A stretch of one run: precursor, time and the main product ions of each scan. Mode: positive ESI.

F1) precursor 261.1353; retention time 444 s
mass/charge	rel. int.
145.1835	0.008
149.0126	0.059
167.0207	0.084
199.0619	0.054
205.0362	0.109
208.0178	0.055
222.9275	0.067
241.0709	0.051
244.1176	0.066
248.7539	0.015
248.9235	0.080
257.2481	0.042
261.1325	1.000

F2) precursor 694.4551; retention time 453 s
mass/charge	rel. int.
89.0611	0.031
178.1152	0.031
179.1226	0.031
221.1346	0.028
227.1204	0.035
255.1715	0.027
312.2947	0.029
315.3378	0.033
331.1719	0.049
344.7498	0.033
483.2538	0.031
501.3297	0.026
539.7588	0.026
542.9556	0.040
614.7180	0.028
620.3862	0.035
635.3762	0.026
647.4038	0.056
659.1614	0.029
663.9332	0.027
680.0799	0.036
681.0729	0.031
683.9482	0.035
688.7373	0.041
691.4315	0.042
691.4894	0.100
691.9565	0.086
692.4844	0.103
692.7919	0.031
692.9430	0.033
694.4453	1.000

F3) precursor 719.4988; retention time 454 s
mass/charge	rel. int.
89.0782	0.211
126.1037	0.169
133.0884	0.178
195.1355	0.150
258.0061	0.222
277.0990	0.197
282.8344	0.145
303.1090	0.140
309.2730	0.185
334.1781	0.150
337.0977	0.129
360.2394	0.147
365.1972	0.133
389.8849	0.152
485.1183	0.227
491.2151	0.297
508.2852	0.162
512.2529	0.136
632.4052	0.133
634.3985	0.129
657.3604	0.143
662.7300	0.136
685.3931	0.133
703.7468	0.187
713.4338	0.234
714.8075	0.154
716.4683	0.599
716.5975	0.183
716.8251	0.269
716.9548	1.000
717.4349	0.269
717.4858	0.520
717.6088	0.295
717.9670	0.426

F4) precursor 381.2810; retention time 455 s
mass/charge	rel. int.
177.1677	0.057
214.2586	0.057
217.0862	0.055
266.9515	0.040
289.2418	0.043
294.0062	0.061
305.2010	0.059
319.1529	0.048
324.3270	0.043
334.8881	0.047
360.8714	0.047
363.2578	0.028
364.8765	0.043
365.3227	0.056
379.2939	0.030
381.2780	1.000

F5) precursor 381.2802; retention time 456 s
mass/charge	rel. int.
93.0706	0.043
202.9552	0.038
205.0968	0.034
211.0666	0.042
295.1952	0.024
334.3104	0.023
345.2130	0.007
349.1210	0.045
351.0036	0.044
379.0586	0.040
379.2866	0.035
379.3368	0.019
381.2758	1.000

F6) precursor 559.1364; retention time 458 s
mass/charge	rel. int.
87.0824	0.258
101.0602	0.201
111.0788	0.189
159.1146	0.246
171.1382	0.156
177.1099	0.137
235.0955	0.187
252.0840	0.255
259.0861	0.158
262.9150	0.175
268.1799	0.158
305.1288	0.189
335.0888	0.161
335.2898	0.208
359.2299	0.244
360.3694	0.310
361.7062	0.251
387.2186	0.196
387.8359	0.218
400.3415	0.220
410.9330	0.180
489.2552	0.241
491.3385	0.140
515.3461	0.175
532.7640	0.140
551.3726	0.189
556.3508	0.142
557.3900	0.180
559.1343	1.000

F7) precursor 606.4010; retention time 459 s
mass/charge	rel. int.
117.1012	0.065
125.0988	0.051
178.1134	0.042
230.0424	0.036
275.8386	0.060
279.1180	0.049
291.1748	0.053
309.2763	0.046
311.2890	0.031
313.2015	0.057
333.1864	0.106
383.2947	0.054
387.2804	0.042
398.7830	0.045
407.2125	0.059
408.0812	0.059
413.3087	0.051
441.2941	0.030
447.4189	0.048
464.2602	0.035
529.3546	0.035
535.3385	0.035
560.3652	0.062
569.0598	0.047
584.9327	0.028
590.7634	0.043
595.4220	0.035
603.9168	0.083
604.4194	0.081
604.4507	0.057
604.4887	0.026
606.3951	1.000

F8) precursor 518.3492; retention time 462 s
mass/charge	rel. int.
111.1164	0.574
124.0830	0.559
188.1092	0.211
265.1602	0.368
277.1009	0.324
301.2281	0.466
309.2003	0.299
369.3425	0.235
374.8609	0.265
377.2198	0.397
401.1982	0.481
454.8034	0.255
458.2626	0.255
458.8112	0.471
479.2451	0.255
481.3669	0.324
485.3664	0.446
491.3042	0.299
503.3921	0.431
507.4524	0.216
507.8400	0.314
508.3661	0.402
515.3716	0.250
515.3919	0.319
515.8345	0.436
516.3575	1.000
516.8329	0.578

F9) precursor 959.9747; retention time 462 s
mass/charge	rel. int.
172.0662	0.171
223.1021	0.100
229.0988	0.247
303.2338	0.281
309.2696	0.264
335.8975	0.191
354.3360	0.070
354.8764	0.094
416.2861	0.217
427.2504	0.197
450.9910	0.224
555.0646	0.227
558.1671	0.244
571.3670	0.224
585.3434	0.124
606.0159	0.388
623.4318	0.217
641.3794	0.224
659.1890	0.241
676.7202	0.110
681.7368	0.167
771.3491	0.144
795.5068	0.181
810.7467	0.224
845.6005	0.301
857.5730	0.161
870.1735	0.258
917.5839	0.080
941.6392	0.227
948.5512	0.167
955.5937	0.177
956.5278	0.348
957.5596	0.110
957.6043	0.114
957.9654	0.311
959.9724	1.000

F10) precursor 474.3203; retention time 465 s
mass/charge	rel. int.
89.0625	0.646
148.1167	0.177
201.0737	0.558
232.1360	1.000
237.2264	0.340
251.0485	0.456
277.1543	0.136
279.9044	0.687
298.1449	0.456
303.1371	0.463
306.1445	0.116
309.2693	0.891
322.1859	0.075
364.1874	0.401
387.3415	0.490
397.3265	0.429
418.2575	0.531
423.2891	0.599
439.3680	0.585
446.8484	0.497
455.0082	0.231
463.8304	0.769
464.0023	0.789
471.2930	0.476
472.3202	0.673
472.3858	0.299
472.7520	0.463

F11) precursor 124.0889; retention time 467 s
mass/charge	rel. int.
123.0919	0.052
123.9636	0.218
124.0868	1.000

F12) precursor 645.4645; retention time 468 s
mass/charge	rel. int.
89.0592	0.054
121.1038	0.035
132.9867	0.042
175.1134	0.048
177.1131	0.025
183.0937	0.040
197.0789	0.042
229.1632	0.038
241.1337	0.030
263.2391	0.035
273.1150	0.038
295.2371	0.040
361.1846	0.033
373.1920	0.028
379.0753	0.040
406.6750	0.050
480.3430	0.037
483.7930	0.028
488.2955	0.030
503.3740	0.026
528.7962	0.039
573.6940	0.034
574.9374	0.030
576.4929	0.045
598.7103	0.027
609.3885	0.055
610.7377	0.031
615.4069	0.024
629.4867	0.035
634.8617	0.025
642.4844	0.033
642.5513	0.028
643.0173	0.030
643.4254	0.055
643.5928	0.025
645.4581	1.000

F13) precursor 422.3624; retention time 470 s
mass/charge	rel. int.
173.1228	0.157
196.1684	0.162
247.2015	0.138
300.8918	0.400
301.2449	0.111
306.9110	0.247
308.9032	0.221
397.6756	0.185
401.8160	0.238
422.3593	1.000

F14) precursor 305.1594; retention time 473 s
mass/charge	rel. int.
163.9053	0.044
166.9550	0.007
191.0297	0.069
213.1042	0.049
220.1721	0.034
303.1390	0.041
305.1583	1.000

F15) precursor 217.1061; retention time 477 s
mass/charge	rel. int.
151.9423	0.107
217.1042	1.000

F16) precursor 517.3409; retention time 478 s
mass/charge	rel. int.
105.0332	0.259
109.1013	0.211
123.1153	0.280
167.9468	0.060
203.1358	0.140
212.2027	0.060
234.1493	0.214
303.9487	0.062
363.2515	0.167
394.7615	0.167
401.2137	0.143
425.8010	0.173
426.3674	0.214
426.8285	0.146
442.8409	0.152
477.8329	0.205
501.3225	0.265
510.3358	0.128
514.8427	0.238
514.9915	0.271
515.3026	0.262
517.3394	1.000

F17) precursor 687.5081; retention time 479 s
mass/charge	rel. int.
109.1084	0.031
133.0824	0.013
134.0898	0.025
175.1288	0.030
191.1230	0.038
207.0689	0.018
215.1407	0.034
272.2554	0.024
284.0042	0.022
290.2144	0.020
309.2777	0.021
319.2497	0.026
324.8610	0.026
440.2944	0.020
450.2581	0.022
491.7104	0.017
526.0234	0.025
526.3092	0.020
535.2350	0.023
535.3801	0.020
562.7165	0.021
583.3633	0.036
597.6947	0.031
625.4349	0.014
631.7106	0.035
633.4540	0.013
649.4454	0.020
650.9401	0.033
666.3376	0.027
669.4646	0.022
671.4913	0.037
673.5280	0.023
685.4844	0.035
687.5011	1.000

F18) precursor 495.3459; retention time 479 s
mass/charge	rel. int.
158.0840	0.676
173.1553	0.493
224.9061	0.183
231.1916	0.521
302.8250	0.366
337.2612	0.472
360.8494	0.352
398.8317	0.577
423.2988	0.584
435.2417	0.352
439.3232	0.239
451.7833	0.289
460.7805	0.324
467.8745	0.352
475.8253	0.627
477.8007	0.345
479.7898	0.394
480.8445	0.366
493.3498	1.000
493.5468	0.134

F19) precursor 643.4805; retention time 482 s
mass/charge	rel. int.
109.1011	0.255
207.0883	0.092
277.2301	0.199
309.2774	0.160
317.8569	0.160
337.0996	0.076
340.8641	0.202
343.1909	0.131
347.0023	0.155
373.3064	0.194
398.8016	0.139
416.8038	0.089
432.8391	0.181
438.2916	0.244
443.2760	0.210
449.0381	0.160
459.2933	0.084
527.3123	0.181
540.1494	0.089
540.8196	0.087
548.7958	0.273
552.7799	0.129
587.4000	0.220
590.3776	0.076
605.4222	0.252
605.6180	0.097
610.7135	0.134
613.3436	0.068
624.5884	0.113
626.6756	0.102
641.4156	0.210
641.4636	0.383
641.7467	0.178
641.8845	0.226
641.9363	0.268
643.4729	1.000

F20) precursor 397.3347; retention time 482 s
mass/charge	rel. int.
158.9641	0.239
203.1798	0.217
212.1714	0.198
214.9194	0.266
296.2923	0.198
373.8715	0.165
395.1768	0.179
397.3364	1.000

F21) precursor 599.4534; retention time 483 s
mass/charge	rel. int.
156.0993	0.091
295.9642	0.053
327.8743	0.096
400.9120	0.093
423.3165	0.023
424.0625	0.078
424.4720	0.029
424.8783	0.053
425.4905	0.035
428.9818	0.107
489.3602	0.081
527.3823	0.098
566.7626	0.094
594.0721	0.099
597.4457	0.069
599.4482	1.000

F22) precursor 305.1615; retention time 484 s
mass/charge	rel. int.
217.8838	0.443
237.8871	1.000

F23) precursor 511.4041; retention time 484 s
mass/charge	rel. int.
133.0858	0.143
175.1002	0.130
177.1088	0.102
200.1008	0.122
221.1376	0.229
275.2471	0.174
287.0106	0.099
297.2108	0.102
308.9128	0.118
312.2389	0.176
328.2017	0.087
340.8170	0.104
342.7800	0.081
371.1562	0.163
381.2935	0.110
383.3149	0.118
393.3500	0.153
394.3366	0.107
407.3536	0.086
415.2802	0.146
416.2993	0.110
432.2695	0.123
463.2453	0.102
464.3029	0.104
464.8214	0.120
485.3403	0.091
492.7773	0.132
492.8170	0.087
507.4917	0.087
509.3198	0.844
509.3816	0.140
509.6565	1.000

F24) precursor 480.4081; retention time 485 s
mass/charge	rel. int.
109.1009	0.046
175.1011	0.068
185.0911	0.054
191.1441	0.047
195.1433	0.068
201.9235	0.042
275.1677	0.028
300.8739	0.052
302.8137	0.023
306.9505	0.041
338.8766	0.053
339.0208	0.012
339.3265	0.059
411.2602	0.031
413.1521	0.041
440.8270	0.051
457.3047	0.060
460.9019	0.052
462.8020	0.046
464.3637	0.070
465.3512	0.042
477.3559	0.073
480.4037	1.000

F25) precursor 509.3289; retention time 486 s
mass/charge	rel. int.
85.1017	0.127
98.1040	0.271
135.1049	0.160
167.1088	0.154
175.0932	0.152
213.0764	0.144
271.2266	0.144
280.2586	0.136
327.1884	0.170
340.8003	0.220
343.2534	0.154
363.2033	0.160
380.2794	0.166
407.3004	0.168
419.2339	0.158
441.2545	0.166
447.9685	0.162
458.7550	0.172
463.2711	0.162
489.8077	0.170
507.3216	0.154
507.3612	0.203
509.3290	1.000

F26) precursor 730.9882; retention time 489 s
mass/charge	rel. int.
135.0773	0.148
175.1147	0.146
297.2896	0.146
363.7696	0.260
393.8234	0.187
477.2899	0.146
483.7731	0.221
584.4150	0.209
625.3253	0.158
634.3828	0.209
658.4443	0.192
664.9466	0.275
665.4338	0.333
665.9357	0.319
669.4932	0.139
682.6330	0.209
688.5652	0.146
698.2355	0.200
727.4841	0.173
727.9401	0.165
727.9933	0.178
728.4910	0.749
729.0021	0.550
730.9808	1.000

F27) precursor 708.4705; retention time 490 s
mass/charge	rel. int.
107.0882	0.206
117.0913	0.193
133.0876	0.145
177.1172	0.280
199.1101	0.280
239.1470	0.156
266.1119	0.187
327.1404	0.156
343.2280	0.147
377.2054	0.182
426.3038	0.143
445.9726	0.119
469.3752	0.117
476.2979	0.234
498.8397	0.156
547.4052	0.121
552.7667	0.147
563.3763	0.202
564.3761	0.132
605.3943	0.121
605.4359	0.208
621.9188	0.130
623.2708	0.154
628.8829	0.132
642.9352	0.130
646.2422	0.119
663.4474	0.143
676.5084	0.119
683.8610	0.115
687.5085	0.152
698.2266	0.202
701.3806	0.243
705.4588	0.271
705.5083	0.143
706.5234	0.210
708.4696	1.000

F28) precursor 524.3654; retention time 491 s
mass/charge	rel. int.
115.1065	0.062
186.0863	0.023
186.9869	0.069
221.1514	0.114
311.2321	0.068
393.2853	0.047
410.3020	0.044
413.4140	0.088
488.3193	0.021
504.4073	0.077
506.4167	0.044
507.4950	0.067
516.1299	0.009
521.3903	0.070
521.8588	0.052
524.3644	1.000

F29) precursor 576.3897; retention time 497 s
mass/charge	rel. int.
106.0800	0.035
133.0897	0.073
184.9838	0.036
239.1429	0.041
277.1139	0.049
277.1576	0.053
311.2940	0.042
329.1699	0.050
375.1862	0.022
380.2903	0.037
396.2767	0.027
439.2606	0.037
441.3447	0.021
461.7763	0.023
473.3102	0.020
499.4496	0.025
504.3217	0.043
521.3120	0.036
525.3475	0.060
550.9871	0.027
551.2349	0.036
565.4016	0.023
566.3941	0.024
569.3077	0.036
573.4245	0.073
574.4374	0.028
576.3837	1.000

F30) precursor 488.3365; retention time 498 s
mass/charge	rel. int.
89.0608	0.014
90.0652	0.011
125.1470	0.017
133.0862	0.028
140.1050	0.016
169.1954	0.012
177.1133	0.012
179.1285	0.012
185.1196	0.017
189.1044	0.014
199.1238	0.012
211.1196	0.021
276.1525	0.014
351.1948	0.017
371.2145	0.011
419.3346	0.011
429.2830	0.013
443.3700	0.013
457.3252	0.011
469.2430	0.012
472.3217	0.015
477.3370	0.026
477.8386	0.035
479.2344	0.013
480.3477	0.012
481.2509	0.013
485.3222	0.017
488.3326	1.000

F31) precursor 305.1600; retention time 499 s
mass/charge	rel. int.
240.9249	0.031
262.9023	0.027
282.8968	0.039
305.1563	1.000

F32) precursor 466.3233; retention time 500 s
mass/charge	rel. int.
89.0576	0.029
113.1285	0.011
133.0857	0.047
144.0782	0.018
177.1115	0.027
177.1444	0.011
210.1206	0.014
215.0918	0.013
221.1352	0.026
230.0530	0.013
277.1106	0.013
284.8140	0.011
322.1384	0.013
327.1992	0.011
329.1956	0.019
341.3389	0.018
391.1663	0.013
399.8601	0.012
427.3025	0.014
435.2253	0.011
455.3339	0.024
455.8416	0.013
463.2995	0.015
463.8103	0.014
463.8532	0.018
466.3202	1.000

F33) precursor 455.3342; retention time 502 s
mass/charge	rel. int.
85.1137	0.359
86.1059	0.451
89.0639	0.574
100.0971	0.246
117.0942	0.328
131.0697	0.369
133.0855	1.000
173.1066	0.461
177.1129	0.333
207.1692	0.364
210.1297	0.559
210.1797	0.482
221.1361	0.831
254.2979	0.400
283.1730	0.302
283.3433	0.261
316.7890	0.323
318.6826	0.410
330.8583	0.472
341.3503	0.513
341.3910	0.451
343.3516	0.292
347.1741	0.420
363.8197	0.256
393.2019	0.272
393.2496	0.395
422.2964	0.369
437.2336	0.323
438.2328	0.282
438.9726	0.543
453.0015	0.482
453.1794	0.272
455.3293	0.267

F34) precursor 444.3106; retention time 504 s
mass/charge	rel. int.
305.2580	0.201
340.8636	0.176
353.7505	0.053
354.8339	0.235
363.8264	0.276
377.2161	0.245
424.3248	0.142
425.3756	0.176
437.2557	0.217
444.3080	1.000

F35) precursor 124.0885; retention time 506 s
mass/charge	rel. int.
123.0524	0.040
123.0944	0.128
124.0367	0.048
124.0885	1.000
124.1594	0.010

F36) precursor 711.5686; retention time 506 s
mass/charge	rel. int.
89.0556	0.107
90.0640	0.097
99.1125	0.120
117.0897	0.139
123.1186	0.118
133.0854	0.209
177.1094	0.221
221.1357	0.285
239.1532	0.099
240.9914	0.107
255.1609	0.094
313.2914	0.099
327.2066	0.103
329.2165	0.132
337.2244	0.097
341.3363	0.162
353.2195	0.106
371.2315	0.147
385.3593	0.229
386.3911	0.101
442.8610	0.111
459.2825	0.278
460.2774	0.148
546.9611	0.096
623.5071	0.157
631.4835	0.110
638.3708	0.106
642.4545	0.118
645.4712	0.127
647.5947	0.097
683.4004	0.109
696.4151	0.110
708.4851	0.136
708.5601	0.117
709.5196	0.151
711.5640	1.000

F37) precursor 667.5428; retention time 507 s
mass/charge	rel. int.
90.0626	0.092
97.1021	0.090
100.1169	0.087
113.1358	0.112
117.0897	0.080
125.1361	0.076
133.0860	0.601
134.0920	0.079
141.1692	0.101
177.1115	0.758
195.2104	0.092
197.2275	0.091
221.1353	0.130
283.1723	0.085
297.3094	0.091
323.1884	0.077
327.2080	0.120
328.2085	0.064
341.3396	0.237
341.3675	0.082
342.3520	0.070
385.3692	0.165
386.3914	0.128
397.3662	0.074
415.2600	0.228
416.2535	0.081
486.2050	0.075
529.3933	0.072
561.8351	0.080
602.6674	0.071
618.3862	0.063
624.5132	0.121
663.5021	0.114
664.4384	0.095
665.8513	0.095
667.5358	1.000

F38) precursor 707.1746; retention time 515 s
mass/charge	rel. int.
172.1050	0.082
223.0649	0.051
248.2324	0.028
262.8696	0.068
304.9700	0.051
309.2782	0.034
327.1893	0.066
335.2436	0.034
341.7824	0.038
362.0244	0.028
371.0956	0.052
383.7900	0.029
445.1104	0.032
484.4356	0.036
556.3717	0.030
574.8163	0.051
577.4566	0.033
579.2408	0.076
593.3891	0.040
595.4022	0.028
601.6876	0.035
607.3819	0.030
617.4011	0.066
632.4016	0.031
663.5077	0.036
678.4056	0.051
703.5441	0.134
704.3704	0.080
704.5316	0.086
705.5447	0.047
707.1689	1.000

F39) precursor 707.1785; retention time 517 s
mass/charge	rel. int.
257.1091	0.297
302.8486	0.423
315.1165	0.434
340.3034	0.234
373.1131	0.297
437.3279	0.366
471.3029	0.354
482.7720	0.371
522.2679	0.286
568.0192	0.337
573.4815	0.263
580.7464	0.394
583.7157	0.331
587.5617	0.314
590.3894	0.309
597.7921	0.291
602.7016	0.389
605.4208	0.326
610.3984	0.451
631.4197	0.451
639.7214	0.297
653.7123	0.217
666.0195	0.509
676.4316	0.326
679.3138	0.417
681.3916	0.269
701.3840	0.303
703.2253	0.343
703.4269	0.491
703.5484	1.000
704.3787	0.246
704.9470	0.440
704.9946	0.240
705.3682	0.600
705.5249	0.755

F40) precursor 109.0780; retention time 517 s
mass/charge	rel. int.
99.5129	0.293
109.0782	1.000

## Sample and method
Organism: Homo sapiens
Instrument: maXis
Material: facial skin swab
Clinical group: healthy
Method: C18 reverse phase, ESI positive, maXis
Extract: ethanol-water 1:1
Study: Shiseido skin samples
Repository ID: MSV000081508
